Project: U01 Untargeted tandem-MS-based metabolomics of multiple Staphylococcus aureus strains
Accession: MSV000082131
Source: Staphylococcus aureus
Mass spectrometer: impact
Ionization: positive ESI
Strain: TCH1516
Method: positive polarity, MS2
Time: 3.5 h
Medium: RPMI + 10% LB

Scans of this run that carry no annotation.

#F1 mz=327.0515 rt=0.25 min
256.133	6
219.087	6
214.007	27
203.054	24
200.041	5
186.910	13
180.987	6
180.897	9
165.931	7
164.930	100
162.950	8
150.932	6
138.049	5
120.007	7
90.976	14
82.947	10

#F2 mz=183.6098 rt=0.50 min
156.078	4
136.077	3
136.051	2
123.044	5
120.055	2
119.049	7
118.068	1
116.070	2
111.073	8
110.071	100
107.048	3
103.054	1
95.057	3
93.044	17
91.053	8
86.095	2
83.059	11
81.044	1

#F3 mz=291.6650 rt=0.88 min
241.137	7
240.133	62
222.123	8
216.141	11
215.138	23
195.114	23
194.130	11
169.138	8
158.091	7
143.043	8
139.086	8
130.107	15
129.101	100
129.068	18
118.087	11
110.071	10
84.079	29
84.043	10

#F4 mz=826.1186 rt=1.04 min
624.036	2
623.032	13
622.029	100
540.008	2
206.100	1
205.097	10
189.073	4
188.070	33
146.060	2

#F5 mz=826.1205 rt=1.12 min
624.035	1
623.032	13
622.030	100
540.007	1
205.096	10
189.075	3
188.070	34
159.092	1
146.060	3

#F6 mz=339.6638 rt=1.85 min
323.113	7
322.113	29
305.105	9
304.106	65
294.116	16
276.111	7
236.088	7
235.084	100
227.099	7
217.072	27
193.077	6
191.062	9
190.061	16
180.079	14
147.073	12
134.072	24
110.070	13
84.048	7

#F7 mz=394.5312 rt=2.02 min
361.199	62
251.152	47
240.132	20
226.116	15
224.157	22
223.153	100
217.080	16
209.093	21
198.123	17
187.107	19
178.134	71
148.060	18
130.050	22
129.102	39
111.077	16
110.070	98
102.051	19
84.078	28

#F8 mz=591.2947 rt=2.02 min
591.294	48
583.271	15
522.216	43
424.718	19
376.690	14
361.203	26
332.144	66
314.143	16
308.155	15
286.105	25
268.093	14
251.148	22
235.091	55
223.155	100
187.105	29
185.092	19
157.097	32
110.071	19

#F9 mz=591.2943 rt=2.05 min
591.296	48
582.286	25
522.218	57
468.232	15
424.718	37
379.208	17
361.197	18
332.146	100
257.162	15
251.147	30
240.135	16
235.092	31
224.162	19
223.157	98
187.104	39
185.092	32
148.061	24
110.072	43

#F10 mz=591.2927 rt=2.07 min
591.292	35
522.223	28
484.208	12
424.722	15
376.190	12
361.202	23
333.161	13
332.143	73
251.147	25
245.075	13
240.134	19
235.087	21
224.157	14
223.155	100
187.110	29
185.091	22
157.097	19
110.070	34

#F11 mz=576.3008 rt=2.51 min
576.299	8
573.311	12
500.236	15
428.212	16
419.720	13
405.720	9
363.177	32
331.160	11
315.167	20
314.170	100
266.125	30
259.135	10
249.096	9
235.118	27
226.118	10
217.119	70
155.093	16
110.071	11

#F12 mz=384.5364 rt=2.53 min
363.176	24
345.166	10
315.151	11
267.127	9
266.124	56
259.134	27
252.145	8
249.098	24
237.125	15
235.118	29
221.104	8
217.119	16
208.109	9
207.124	16
166.061	8
155.092	44
110.071	100
101.070	10

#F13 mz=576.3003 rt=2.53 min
573.313	10
500.239	15
428.215	20
419.719	14
363.178	37
331.160	14
315.171	18
314.171	100
266.125	40
249.099	12
245.126	9
235.119	29
226.117	11
218.120	9
217.119	76
195.113	9
155.092	12
110.070	16

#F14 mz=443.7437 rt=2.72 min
391.175	10
363.176	43
339.195	11
314.170	28
294.123	20
273.161	10
266.126	13
247.109	14
244.162	10
236.122	11
235.117	100
217.117	52
215.139	12
207.119	10
201.120	10
183.147	11
166.062	10
110.071	24

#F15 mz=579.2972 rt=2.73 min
579.293	7
469.208	8
456.737	5
363.176	11
354.177	11
337.152	9
315.162	8
314.171	32
266.124	14
244.130	5
243.144	7
235.119	13
226.118	10
218.126	7
217.118	100
209.091	7
183.148	5
110.074	5

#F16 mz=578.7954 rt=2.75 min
578.795	13
500.235	5
469.206	9
419.718	6
363.177	13
354.178	10
337.152	7
315.173	9
314.171	29
266.124	11
259.133	5
235.118	17
226.117	6
218.120	17
217.117	100
209.090	8
155.094	9
110.070	9

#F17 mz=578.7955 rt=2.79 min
578.796	8
469.207	10
363.176	10
354.173	11
337.151	12
315.156	6
314.170	35
266.126	13
244.131	14
235.117	12
231.099	7
226.117	10
218.122	9
217.118	100
209.092	8
203.101	6
195.113	6
110.071	10

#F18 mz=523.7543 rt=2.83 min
474.223	9
456.204	6
377.208	6
345.175	10
314.169	13
244.128	19
244.093	11
231.099	7
227.114	14
226.120	15
218.122	12
217.118	100
203.104	7
198.123	7
182.046	6
133.061	18
129.102	16
110.071	25

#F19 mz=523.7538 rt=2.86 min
436.181	23
395.159	13
394.159	100
377.208	10
376.152	35
348.153	28
314.173	26
247.105	14
244.091	14
227.116	44
226.121	10
217.117	83
201.124	10
170.042	18
156.076	16
129.105	24
116.071	10
110.070	45

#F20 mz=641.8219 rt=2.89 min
641.816	8
631.273	7
573.311	9
485.241	6
398.164	7
397.165	29
391.174	6
380.171	15
364.179	7
363.179	20
315.172	18
314.169	100
269.106	19
266.126	12
241.109	7
235.118	17
217.119	64
166.060	6

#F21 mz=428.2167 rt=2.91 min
398.168	19
397.164	58
380.169	48
363.177	42
324.652	25
302.144	38
296.160	18
269.106	100
266.124	44
259.136	21
252.079	24
241.112	25
235.119	35
217.119	55
207.123	25
166.060	41
155.092	24
110.071	61

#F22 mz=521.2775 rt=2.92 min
443.216	10
246.115	13
245.112	47
244.131	17
244.094	35
231.093	11
229.118	21
226.119	12
217.118	100
201.122	20
199.106	13
197.130	9
185.128	11
136.074	11
133.061	13
130.049	10
129.102	54
84.083	12

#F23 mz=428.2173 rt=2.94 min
397.163	55
380.671	24
380.168	43
363.177	30
324.653	46
302.146	24
269.106	100
266.124	44
252.080	28
241.111	25
235.119	42
217.116	39
209.093	18
207.121	17
183.148	27
166.060	32
155.092	45
110.071	53

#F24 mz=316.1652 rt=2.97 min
273.139	15
272.135	100
255.109	10
230.115	3
229.154	4
227.113	14
213.087	22
212.102	3
200.151	24
195.075	9
185.091	6
183.152	4
183.123	21
153.067	5
141.101	6
140.084	4
113.087	3
112.087	13

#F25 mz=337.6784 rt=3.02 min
262.123	5
261.123	19
245.131	10
244.128	100
234.132	8
233.128	55
227.102	27
171.114	7
148.078	5
147.076	61
143.118	53
137.078	8
136.075	34
130.049	49
115.085	5
110.070	8
107.048	5
84.045	5

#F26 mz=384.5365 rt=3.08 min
363.174	28
272.161	34
267.121	12
266.124	60
259.134	23
249.097	13
237.128	11
236.121	10
235.120	32
217.117	21
216.140	13
215.139	100
207.120	12
181.095	11
155.087	53
127.086	52
110.071	73
101.070	14

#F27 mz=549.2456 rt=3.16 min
483.183	13
369.140	21
337.114	9
258.108	14
244.129	100
243.106	11
241.083	31
240.099	13
230.156	13
229.154	96
226.081	16
213.086	13
211.143	26
195.076	10
183.150	20
147.076	15
101.071	10
84.045	9

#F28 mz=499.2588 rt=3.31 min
475.213	22
474.210	100
447.216	8
446.217	27
363.178	53
347.153	9
346.151	53
328.678	9
318.159	12
314.170	52
266.123	19
218.120	14
217.118	88
209.092	10
191.081	20
181.096	9
155.092	8
110.071	16

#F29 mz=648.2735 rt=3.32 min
538.235	14
417.131	16
416.126	68
399.118	17
398.121	84
388.133	18
362.101	15
330.102	17
329.101	100
311.085	20
233.147	15
229.155	16
201.121	14
200.052	18
199.070	17
173.129	33
172.062	20
102.053	17

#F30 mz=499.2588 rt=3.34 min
475.214	22
474.209	94
446.217	28
364.182	9
363.178	51
347.155	11
346.151	57
318.155	11
314.171	52
266.123	19
218.122	13
217.118	100
209.091	10
199.105	9
191.082	22
181.098	15
155.092	8
110.071	14

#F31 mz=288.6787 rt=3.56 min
251.150	14
234.123	2
233.140	3
224.156	6
223.154	44
206.131	4
183.148	3
181.110	2
180.140	2
179.135	8
178.133	56
161.107	3
138.068	3
116.070	20
111.073	7
110.071	100
95.059	4
83.060	4

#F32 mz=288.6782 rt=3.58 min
252.150	2
251.149	15
234.125	2
224.159	5
223.155	42
206.129	6
181.111	3
179.136	8
178.133	54
161.107	3
138.067	3
116.071	21
111.074	6
110.071	100
107.059	2
95.059	2
93.045	4
83.058	2

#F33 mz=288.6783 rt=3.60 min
252.152	3
251.149	16
234.124	3
233.139	2
224.156	8
223.155	45
206.128	6
183.149	2
181.107	2
179.136	6
178.133	60
155.091	3
138.066	4
116.071	17
111.074	7
110.071	100
95.062	3
93.045	3

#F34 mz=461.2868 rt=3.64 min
361.197	16
360.191	61
348.188	12
284.122	11
264.141	31
263.139	100
251.151	26
230.156	15
229.154	76
223.155	50
205.101	14
197.127	28
183.149	21
178.132	19
169.133	28
157.097	28
138.066	10
110.071	40

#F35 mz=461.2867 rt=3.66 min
361.194	13
360.192	84
348.193	18
264.141	27
263.138	100
252.151	9
251.149	31
229.155	46
224.158	10
223.155	46
211.144	11
197.127	20
195.114	11
183.150	13
178.132	20
169.132	26
157.097	24
110.071	38

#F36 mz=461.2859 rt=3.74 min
361.195	25
360.194	81
348.191	18
264.142	18
263.139	100
251.140	8
229.154	9
223.152	11
201.118	6
197.126	12
183.149	10
178.138	9
169.132	16
157.096	9
126.053	9
120.080	7
110.071	11
98.060	6

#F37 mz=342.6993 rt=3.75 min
244.137	16
243.132	80
221.149	7
221.101	6
216.141	10
215.138	100
214.093	7
213.089	15
186.124	6
183.148	17
140.148	7
120.079	9
111.078	8
110.075	9
103.053	7
102.052	10
87.101	8
86.094	12

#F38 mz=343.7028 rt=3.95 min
311.184	24
229.154	27
217.132	18
215.134	9
214.129	100
197.103	41
187.135	10
186.135	45
183.151	8
170.111	11
169.108	72
157.108	15
155.081	29
154.098	17
152.081	8
127.084	12
120.080	12
112.087	34

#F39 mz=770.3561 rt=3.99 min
541.247	9
443.187	8
442.183	40
440.252	4
414.187	11
330.099	6
329.181	6
329.098	27
311.090	4
245.135	5
244.129	23
231.118	15
230.113	100
229.158	3
213.122	4
213.086	10
102.058	4
86.097	4

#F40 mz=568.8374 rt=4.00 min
567.312	3
553.333	4
469.247	9
468.246	33
440.250	5
371.193	3
356.218	3
340.205	4
339.203	21
243.136	5
231.116	11
230.113	100
227.121	5
226.119	43
213.087	21
198.123	7
133.061	7
129.102	6

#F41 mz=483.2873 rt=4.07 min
440.241	8
426.263	7
421.280	7
409.240	19
391.233	19
312.189	8
308.198	18
294.186	9
284.121	10
226.118	10
217.131	10
216.143	17
215.140	100
211.143	27
195.109	10
183.147	37
155.082	7
86.095	9

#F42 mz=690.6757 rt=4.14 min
682.349	22
673.341	19
485.237	18
429.216	25
428.213	100
397.167	20
395.230	17
380.170	18
363.179	17
331.160	43
323.171	21
296.160	16
278.149	20
269.108	33
226.119	24
212.138	14
195.112	21
120.080	22

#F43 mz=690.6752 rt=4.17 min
682.854	18
682.351	20
673.343	35
485.241	20
429.215	26
428.213	100
397.162	32
395.230	18
380.170	29
331.162	50
323.171	22
296.160	17
278.152	28
269.106	38
226.118	30
212.141	18
195.112	27
120.079	30

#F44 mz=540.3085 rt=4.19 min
537.303	12
426.271	10
409.243	12
391.231	12
312.193	10
308.197	22
230.112	8
216.141	9
215.139	100
211.145	17
201.139	11
200.139	86
195.112	12
183.149	16
183.112	15
155.117	16
141.102	13
126.092	10

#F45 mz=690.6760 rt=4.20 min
682.851	34
682.354	28
485.237	28
429.218	33
428.212	100
397.166	23
380.173	26
363.174	26
331.161	49
323.171	36
278.151	28
269.106	48
244.131	27
229.155	31
226.119	38
212.139	26
195.114	32
120.080	25

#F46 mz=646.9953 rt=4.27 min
628.296	34
617.327	23
616.835	26
468.245	30
428.213	100
419.719	32
395.230	34
363.176	44
331.163	47
323.172	40
296.158	24
278.149	31
266.125	34
235.119	25
226.119	28
195.112	32
155.093	23
120.079	28

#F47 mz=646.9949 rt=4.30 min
628.292	22
616.826	25
573.316	20
558.286	23
428.209	100
419.720	28
405.721	21
363.176	42
331.162	52
323.171	27
315.152	22
314.135	28
278.147	27
266.125	55
235.122	35
226.119	46
195.113	33
120.079	32

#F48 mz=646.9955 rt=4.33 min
645.308	48
644.305	100
628.292	19
429.215	24
428.213	80
405.721	28
363.178	44
331.164	36
296.157	24
278.151	26
266.125	51
244.129	23
235.118	27
230.113	33
229.157	27
226.117	33
217.083	18
155.090	19

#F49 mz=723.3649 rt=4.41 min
673.347	26
528.284	23
527.280	100
526.264	26
397.166	37
395.237	38
363.182	26
360.188	43
323.174	53
296.160	42
269.104	31
245.128	54
229.154	34
226.119	37
217.133	31
205.118	42
183.149	32
120.079	27

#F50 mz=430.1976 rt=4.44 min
430.194	50
423.188	29
407.187	12
381.161	44
380.663	100
380.170	10
379.212	12
365.672	11
365.190	13
363.128	11
317.139	13
316.139	25
310.662	18
310.160	46
287.160	15
261.129	19
260.130	15
130.048	10

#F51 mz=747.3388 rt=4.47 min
747.339	100
488.292	7
429.220	4
358.114	6
357.110	26
329.119	8
326.199	4
260.056	4
245.168	7
244.165	96
244.126	4
232.065	5
229.153	8
227.104	5
226.158	7
217.134	8
211.141	5
147.112	11

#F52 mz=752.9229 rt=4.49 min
654.361	10
653.356	35
638.348	26
636.348	13
635.347	12
540.272	10
537.303	11
522.267	10
454.247	10
453.243	37
425.247	13
409.244	11
341.165	11
340.162	38
316.184	9
226.119	27
216.143	14
215.138	100

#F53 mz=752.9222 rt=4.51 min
654.360	10
653.360	25
638.349	23
636.344	9
635.348	12
620.341	9
540.283	9
537.300	8
522.265	8
453.243	31
425.248	12
341.161	8
340.161	46
316.184	12
308.198	9
226.118	26
216.142	13
215.138	100

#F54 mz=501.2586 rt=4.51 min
408.192	12
365.217	18
340.162	17
337.222	30
301.193	15
261.122	18
252.136	22
233.129	24
230.114	100
226.117	22
217.132	18
215.138	21
213.087	30
211.147	15
183.149	34
173.129	28
155.082	27
120.082	11

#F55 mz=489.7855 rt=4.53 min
453.249	30
437.216	12
425.250	16
341.164	18
340.161	79
326.210	49
312.162	14
275.148	12
247.155	41
229.154	100
227.118	16
226.118	61
213.127	16
205.107	12
198.122	23
173.128	68
134.071	27
116.068	23

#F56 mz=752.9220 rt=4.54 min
654.365	9
653.360	24
638.349	22
635.351	12
620.341	10
540.276	9
537.300	10
522.268	9
454.247	10
453.244	31
425.250	13
409.241	9
340.161	41
316.186	15
230.113	8
226.117	26
216.141	11
215.138	100

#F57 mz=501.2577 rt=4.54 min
340.159	41
337.226	25
301.192	18
261.120	27
245.126	16
240.166	16
233.133	18
231.118	14
230.113	100
226.118	24
217.132	21
215.138	37
213.086	31
211.141	14
204.136	14
183.149	22
173.128	31
155.081	43

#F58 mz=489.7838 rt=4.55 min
453.254	22
425.244	11
341.162	11
340.162	66
327.214	8
326.208	25
323.146	9
247.158	21
230.154	19
229.155	100
226.120	47
206.091	15
200.138	12
198.123	10
183.148	14
173.127	26
134.072	13
120.078	10

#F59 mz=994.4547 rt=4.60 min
994.459	44
879.395	20
878.411	13
620.278	16
619.276	48
618.287	36
601.264	12
591.279	18
506.195	22
505.204	20
489.273	15
377.187	17
376.186	100
359.123	13
358.135	22
279.135	12
261.122	68
233.129	25

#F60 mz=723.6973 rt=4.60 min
673.847	31
673.341	46
622.025	26
528.288	33
527.282	100
485.240	45
410.207	24
397.168	52
395.234	33
365.223	29
337.224	30
323.174	47
278.148	31
269.108	42
226.118	48
211.142	36
205.118	50
120.081	48

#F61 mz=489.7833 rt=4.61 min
453.245	22
437.218	12
425.252	13
341.165	15
341.146	14
340.159	84
327.213	26
326.207	38
244.128	9
230.157	22
229.154	100
227.114	11
226.117	53
213.119	10
183.146	16
173.128	46
128.105	11
116.073	16

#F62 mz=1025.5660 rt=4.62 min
1025.563	73
829.436	13
828.433	43
827.430	100
783.467	4
782.463	19
781.461	43
682.391	4
654.402	4
653.405	9
584.328	10
583.325	31
472.293	3
455.266	11
373.171	6
355.162	4
342.181	7
245.114	5

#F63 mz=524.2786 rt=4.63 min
508.245	20
480.258	11
472.291	17
455.268	32
427.272	17
425.708	30
425.207	67
377.182	13
376.682	33
358.210	12
342.180	37
246.118	12
245.114	100
217.133	26
199.144	18
195.112	15
171.148	65
120.078	14

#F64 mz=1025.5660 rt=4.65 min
1025.566	70
829.436	12
828.435	42
827.430	100
783.466	5
782.466	18
781.462	45
682.393	5
654.407	4
653.404	8
584.329	11
583.325	33
472.296	4
455.266	11
373.173	5
355.162	4
342.182	8
245.113	6

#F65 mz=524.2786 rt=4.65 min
508.239	23
486.274	14
472.293	14
455.262	23
427.270	17
425.712	30
425.211	84
376.683	39
342.181	37
245.116	100
229.154	27
217.134	33
209.090	12
199.145	24
195.113	14
171.149	73
126.054	14
120.082	25

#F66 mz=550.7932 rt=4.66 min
399.202	11
366.222	5
365.218	21
338.225	8
337.224	36
263.138	12
252.134	12
245.128	15
240.170	8
235.144	17
231.117	9
230.113	100
217.133	18
213.088	20
183.149	28
155.081	27
136.076	21
133.060	6

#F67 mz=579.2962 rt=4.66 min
535.225	9
534.217	20
419.194	8
326.206	7
309.143	11
256.132	14
238.120	8
230.159	21
229.154	100
217.133	7
212.104	15
207.115	11
195.083	6
185.091	16
183.148	7
169.099	12
167.081	13
141.105	7

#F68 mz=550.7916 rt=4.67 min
399.203	11
366.221	4
365.218	23
338.226	8
337.223	39
263.138	10
252.135	18
245.127	16
240.171	9
235.144	22
231.115	11
230.113	100
217.134	26
213.088	23
183.148	22
155.081	25
136.075	27
133.060	6

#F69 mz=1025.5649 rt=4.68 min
1025.564	64
829.432	11
828.431	45
827.429	100
783.464	4
782.463	18
781.458	40
682.391	5
654.401	4
653.401	7
584.326	12
583.323	34
486.269	4
455.263	12
373.171	7
355.160	4
342.181	9
245.112	7

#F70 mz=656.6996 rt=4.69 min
468.284	24
411.269	20
397.277	20
360.194	55
284.195	83
263.143	28
244.130	28
230.119	20
213.159	43
211.143	44
201.090	31
200.105	26
185.164	54
185.130	100
185.094	29
183.148	51
157.134	88
129.100	24

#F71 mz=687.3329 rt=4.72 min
647.306	5
535.221	6
534.220	20
516.210	7
440.251	15
419.191	4
314.149	6
309.146	8
288.120	7
230.158	13
229.154	100
217.081	24
212.103	23
189.087	7
185.091	9
184.107	4
171.077	4
167.081	13

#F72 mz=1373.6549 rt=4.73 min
1373.656	100
1146.511	6
1145.515	8
936.421	10
935.417	28
934.415	69
917.407	7
916.403	15
906.417	8
821.328	10
755.390	6
647.307	7
553.333	8
534.220	10
441.254	14
440.251	67
229.155	31
212.102	12

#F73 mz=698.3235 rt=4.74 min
575.314	7
555.270	6
554.767	9
534.215	20
516.220	6
462.236	8
440.247	18
343.198	7
309.144	9
288.118	15
230.158	13
229.154	100
217.080	42
212.103	16
189.087	14
185.091	5
183.151	7
167.081	7

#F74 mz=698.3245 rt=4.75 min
622.023	7
555.768	7
555.270	13
534.225	8
462.224	7
440.251	18
309.143	7
288.116	11
256.127	8
230.155	7
229.155	100
217.083	35
212.105	16
189.089	14
185.088	7
183.152	7
167.083	10
120.081	14
